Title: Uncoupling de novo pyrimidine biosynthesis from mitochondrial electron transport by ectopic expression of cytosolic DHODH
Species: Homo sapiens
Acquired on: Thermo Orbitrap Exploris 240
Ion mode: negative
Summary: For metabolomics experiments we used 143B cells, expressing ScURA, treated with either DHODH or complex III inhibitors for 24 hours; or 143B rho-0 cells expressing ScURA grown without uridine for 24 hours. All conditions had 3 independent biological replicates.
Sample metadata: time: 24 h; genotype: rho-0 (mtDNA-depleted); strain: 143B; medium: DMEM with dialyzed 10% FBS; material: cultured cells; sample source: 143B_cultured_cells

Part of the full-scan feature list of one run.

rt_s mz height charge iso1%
814 407.838 2.2e5 - -
815 257.240 2.4e5 - -
815 143.108 1.2e5 - -
816 374.878 2.9e5 - -
816 94.990 2.2e5 - -
817 735.820 3.5e5 - -
817 218.920 1.3e5 - -
817 90.934 9.2e4 - -
818 428.822 2.3e5 - -
818 213.150 1.2e5 - -
819 60.987 5.7e5 - -
819 60.968 1.4e5 - -
819 297.243 1.3e5 - -
820 61.000 6.4e5 - -
820 165.041 1.7e5 - -
821 78.959 4.6e5 - -
821 281.249 2.0e5 - -
821 812.811 1.1e5 - -
822 85.030 1.4e5 - -
822 199.000 1.4e5 - -
822 414.858 1.2e5 - -
823 214.937 6.8e5 - -
823 281.161 1.6e5 - -
824 636.848 2.3e5 - -
825 237.134 2.4e5 - -
825 768.794 1.6e5 - -
825 102.056 1.1e5 - -
826 549.854 1.2e5 - -
827 185.118 2.3e5 - -
827 184.961 1.8e5 - -
827 586.812 1.6e5 - -
827 392.876 1.6e5 - -
828 410.849 2.2e5 - -
828 128.997 2.0e5 - -
829 194.906 6.2e5 - -
829 90.971 2.1e5 - -
829 157.087 2.0e5 - -
829 270.869 1.5e5 - -
831 60.986 6.1e5 - -
831 162.982 1.6e5 - -
832 702.848 2.3e5 - -
832 216.934 1.4e5 - -
832 115.076 9.7e4 - -
833 78.959 3.3e5 - -
834 428.822 2.9e5 - -
834 96.960 2.1e5 - -
834 212.913 1.5e5 - -
836 61.001 4.7e5 - -
836 68.996 1.2e5 - -
836 87.045 2.0e5 - -
837 344.319 1.5e5 - -
837 102.064 1.3e5 - -
838 746.813 3.7e5 - -
838 407.837 2.3e5 - -
838 85.030 1.6e5 - -
839 239.140 1.5e5 - -
840 78.959 5.2e5 - -
840 96.009 1.6e5 - -
840 166.994 1.4e5 - -
841 834.792 1.6e5 - -
842 394.871 3.2e5 - -
844 768.794 2.4e5 - -
846 116.929 1.2e6 - -
848 194.906 4.1e5 - -
848 143.071 1.8e5 - -
848 256.918 1.1e5 - -
849 216.934 1.5e5 - -
849 82.030 1.0e5 - -
850 98.025 3.7e5 - -
850 410.849 2.0e5 - -
850 658.828 1.8e5 - -
851 89.043 1.7e5 - -
851 430.993 1.1e5 - -
852 394.884 1.1e6 - -
852 570.848 6.9e5 - -
852 592.831 6.5e5 - -
852 614.812 4.0e5 - -
852 253.217 3.5e5 - -
853 269.249 1.8e5 - -
854 416.866 9.1e5 - -
854 89.024 6.7e5 - -
854 636.794 3.0e5 - -
855 438.848 8.3e5 - -
855 478.840 4.4e5 - -
855 85.030 2.0e5 - -
856 324.885 6.1e5 - -
856 460.830 3.4e5 - -
856 544.812 2.9e5 - -
856 241.217 2.1e5 - -
857 74.025 2.8e5 - -
857 404.869 2.2e5 - -
857 672.759 1.6e5 - -
857 392.857 1.5e5 - -
858 346.866 5.0e5 - -
858 399.849 4.7e5 - -
858 366.863 3.2e5 - -
858 388.857 2.6e5 - -
859 340.881 9.0e5 - -
859 470.841 8.3e5 - -
859 452.831 8.2e5 - -
859 419.845 7.7e5 - -
859 536.813 7.6e5 - -
859 472.827 5.4e5 - -
859 505.813 5.3e5 - -
859 642.777 4.3e5 - -
859 320.885 4.3e5 - -
859 584.777 3.4e5 - -
859 611.777 2.9e5 - -
859 684.756 2.7e5 - -
860 373.867 1.2e6 - -
860 426.849 1.0e6 - -
860 558.795 6.7e5 - -
860 525.809 6.6e5 - -
860 60.987 5.8e5 - -
860 664.760 5.4e5 - -
860 600.786 4.1e5 - -
860 627.787 3.4e5 - -
860 717.742 2.6e5 - -
860 287.899 2.3e5 - -
861 499.827 8.1e5 - -
861 585.796 7.6e5 - -
861 691.760 6.4e5 - -
861 605.792 6.0e5 - -
861 552.810 5.9e5 - -
861 665.439 5.1e5 - -
861 647.439 3.8e5 - -
861 764.738 3.1e5 - -
861 678.770 2.6e5 - -
862 638.778 8.5e5 - -
862 521.822 5.1e5 - -
862 744.742 4.9e5 - -
862 700.761 4.3e5 - -
862 61.004 3.0e5 - -
863 446.845 9.6e5 - -
863 658.774 5.3e5 - -
863 711.756 4.3e5 - -
863 749.413 3.9e5 - -
863 797.725 3.6e5 - -
863 806.724 3.5e5 - -
863 817.721 2.9e5 - -
863 60.999 2.2e5 - -
864 736.081 4.8e5 - -
864 842.046 3.3e5 - -
864 855.377 2.5e5 - -
864 680.769 2.2e5 - -
865 838.056 8.8e5 - -
865 297.243 1.6e5 - -
866 704.106 3.3e5 - -
866 630.117 2.6e5 - -
867 789.404 8.5e5 - -
867 820.057 4.4e5 - -
867 648.118 2.3e5 - -
868 789.738 3.5e5 3 85
868 844.076 2.9e5 - -
869 895.368 4.2e5 - -
869 874.046 2.6e5 - -
869 124.002 2.0e5 - -
870 767.414 8.9e5 - -
870 430.849 8.3e5 - -
870 686.276 6.7e5 2 54
870 86.975 6.5e5 - -
870 298.906 5.7e5 - -
870 190.944 4.1e5 - -
870 739.259 3.7e5 - -
870 825.227 2.9e5 - -
870 286.890 2.7e5 - -
870 165.041 2.0e5 - -
871 719.263 7.8e5 - -
871 342.895 5.4e5 - -
871 61.000 5.4e5 - -
871 817.398 5.0e5 - -
871 825.059 4.5e5 - -
871 180.926 3.5e5 - -
871 719.429 3.2e5 - -
871 792.742 3.1e5 - -
871 579.823 2.8e5 - -
872 526.828 1.1e6 - -
872 877.707 8.3e5 - -
872 666.280 7.5e5 - -
872 228.939 4.6e5 - -
872 270.929 4.4e5 - -
872 115.040 4.3e5 - -
872 683.773 3.1e5 - -
872 102.990 3.1e5 - -
872 101.989 3.0e5 - -
872 558.795 2.7e5 - -
872 315.402 2.5e5 - -
873 643.796 7.2e5 - -
873 707.769 7.2e5 - -
873 560.316 7.1e5 2 71
873 802.739 7.0e5 - -
873 590.814 6.3e5 - -
873 303.909 5.6e5 - -
873 387.878 5.4e5 - -
873 658.774 4.6e5 - -
873 739.427 3.9e5 3 115
873 632.807 3.7e5 - -
873 60.759 3.7e5 - -
873 864.718 3.6e5 - -
873 674.797 3.5e5 - -
